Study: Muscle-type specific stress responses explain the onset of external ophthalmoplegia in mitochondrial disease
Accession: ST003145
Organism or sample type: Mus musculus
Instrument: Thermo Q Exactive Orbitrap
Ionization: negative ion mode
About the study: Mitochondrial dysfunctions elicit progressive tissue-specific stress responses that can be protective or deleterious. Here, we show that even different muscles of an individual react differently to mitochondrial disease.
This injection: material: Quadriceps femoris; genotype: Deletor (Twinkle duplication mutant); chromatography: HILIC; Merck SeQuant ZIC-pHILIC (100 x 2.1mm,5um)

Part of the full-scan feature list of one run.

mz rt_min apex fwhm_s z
171.139 2.01 1.8e6 9 -
287.223 2.01 1.3e6 8 -
385.166 2.01 9.1e5 10 -
619.291 2.01 9.1e5 16 -
255.198 2.01 8.7e5 10 -
178.129 2.01 7.7e5 12 -
269.176 2.01 7.7e5 9 -
229.181 2.01 7.6e5 12 -
358.305 2.01 7.3e5 14 -
239.060 2.01 7.0e5 14 -
283.137 2.01 5.6e5 7 -
213.150 2.03 2.1e6 9 -
187.134 2.03 1.5e6 8 -
209.095 2.03 9.4e5 6 -
88.041 2.03 7.3e5 26 -
257.176 2.03 6.0e5 9 -
156.116 2.05 3.8e6 7 2
205.160 2.05 7.3e5 9 -
185.075 2.05 6.7e5 10 -
177.121 2.05 5.8e5 9 -
257.139 2.05 5.5e5 9 -
170.113 2.05 3.7e5 14 -
217.053 2.07 6.9e6 8 1
157.124 2.07 4.1e6 9 -
249.113 2.07 2.1e6 10 -
216.056 2.07 1.6e6 7 -
329.234 2.07 1.1e6 13 -
229.145 2.07 6.4e5 8 -
199.134 2.09 1.8e6 9 -
299.223 2.09 1.4e6 14 -
149.108 2.11 3.6e6 7 -
215.165 2.11 1.2e6 13 -
171.121 2.11 9.4e5 5 -
297.135 2.11 4.1e5 8 -
201.113 2.12 2.6e6 10 -
241.145 2.12 5.0e5 9 -
253.145 2.14 2.6e6 12 1
159.103 2.14 1.7e6 13 -
227.129 2.14 5.5e5 10 -
255.343 2.14 5.2e5 6 -
